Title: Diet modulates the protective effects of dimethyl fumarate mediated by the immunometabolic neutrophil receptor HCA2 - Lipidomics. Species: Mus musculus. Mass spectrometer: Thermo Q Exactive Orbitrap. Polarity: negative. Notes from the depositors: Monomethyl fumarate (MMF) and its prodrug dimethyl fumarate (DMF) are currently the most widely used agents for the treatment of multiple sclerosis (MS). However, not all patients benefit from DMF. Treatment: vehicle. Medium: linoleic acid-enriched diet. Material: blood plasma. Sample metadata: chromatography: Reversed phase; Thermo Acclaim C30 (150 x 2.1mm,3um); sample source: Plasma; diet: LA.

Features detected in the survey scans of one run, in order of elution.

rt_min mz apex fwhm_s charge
9.76 844.563 1.7e5 38 -
9.76 2614.672 1.6e5 14 1
9.76 2570.686 1.6e5 25 1
9.76 2508.688 1.2e5 27 -
9.82 1707.154 9.6e5 29 -
9.82 851.630 5.7e5 22 -
9.82 1733.174 3.1e5 18 1
9.82 1718.160 2.0e5 14 -
9.82 2533.690 1.9e5 29 1
9.82 1799.151 1.7e5 17 1
9.82 2589.668 1.6e5 25 1
9.82 2563.671 1.0e5 24 -
9.88 1646.129 9.6e5 14 1
9.88 780.555 5.8e5 26 1
9.88 1713.111 4.6e5 11 1
9.88 1775.147 4.2e5 14 -
9.88 908.564 3.1e5 17 -
9.88 799.534 3.0e5 14 -
9.88 1781.095 2.7e5 14 -
9.88 702.546 2.0e5 26 -
9.88 1723.121 1.8e5 20 1
9.88 1842.130 1.8e5 34 1
9.88 1619.106 1.7e5 14 -
9.88 2497.679 1.6e5 14 -
9.88 1089.513 1.3e5 17 -
9.88 1741.133 1.3e5 14 -
9.93 990.568 8.4e5 20 1
9.93 810.530 6.5e5 14 1
9.93 870.549 6.0e5 24 -
9.93 1032.539 5.7e5 30 1
9.93 997.526 5.3e5 14 1
9.93 848.603 5.0e5 14 -
9.93 1058.555 3.8e5 30 1
9.93 1561.121 1.8e5 19 -
9.93 1014.569 1.6e5 17 -
10.00 762.567 1.0e6 34 1
10.00 777.542 7.2e5 13 -
10.00 832.513 6.1e5 13 -
10.00 938.535 2.4e5 20 1
10.00 1100.526 2.1e5 20 -
10.00 1126.542 2.0e5 13 -
10.00 825.550 1.9e5 20 -
10.04 750.536 3.6e5 30 -
10.04 816.518 3.1e5 24 -
10.04 405.190 1.5e5 19 -
10.04 1168.515 9.7e4 13 -
10.09 906.583 9.9e5 16 -
10.09 361.163 4.9e5 34 -
10.09 952.552 4.8e5 16 -
10.09 1736.129 2.7e5 12 -
10.09 1759.158 2.2e5 16 -
10.09 672.498 2.1e5 16 -
10.09 726.545 2.0e5 12 -
10.09 1679.171 1.7e5 21 -
10.09 978.567 1.4e5 19 -
10.09 1792.120 1.2e5 23 -
10.09 1911.123 9.1e4 19 -
10.15 790.540 9.2e5 13 1
10.15 806.536 7.7e5 13 1
10.15 1626.172 7.3e5 17 1
10.15 1668.142 5.6e5 13 -
10.15 2406.743 5.3e5 14 -
10.15 1691.166 4.8e5 12 1
10.15 1816.114 3.5e5 17 1
10.15 782.572 3.4e5 45 -
10.15 2381.726 3.3e5 21 -
10.15 1034.547 1.2e5 19 -
10.15 1547.142 1.0e5 23 -
10.20 2463.709 9.1e5 14 1
10.20 2490.726 6.0e5 18 1
10.20 910.580 5.2e5 17 1
10.20 2385.723 4.5e5 21 -
10.20 2383.724 4.0e5 21 -
10.20 845.565 3.8e5 21 1
10.20 2531.700 3.4e5 28 1
10.20 2409.732 3.0e5 33 1
10.20 2451.713 2.6e5 16 -
10.20 1558.114 1.7e5 26 -
10.20 2599.678 1.5e5 27 1
10.26 2421.734 8.4e5 15 1
10.26 1532.103 3.3e5 14 1
10.26 1776.150 2.6e5 37 -
10.26 2559.711 2.2e5 21 1
10.26 2434.740 1.4e5 15 -
10.33 2473.757 8.5e5 14 1
10.33 2445.735 7.3e5 14 1
10.33 2515.724 5.2e5 18 1
10.33 898.618 3.9e5 21 1
10.33 1800.141 3.4e5 18 -
10.33 1652.183 2.3e5 34 -
10.33 2500.748 2.0e5 18 -
10.33 2542.731 1.9e5 18 -
10.33 883.615 1.8e5 15 -
10.33 2394.742 1.2e5 18 -
10.39 1610.191 6.3e5 22 -
10.39 1631.129 2.9e5 14 -
10.39 1747.160 2.2e5 21 -
10.39 1572.156 1.9e5 21 -
10.39 2411.724 1.8e5 21 -
10.44 1536.180 1.0e6 15 -
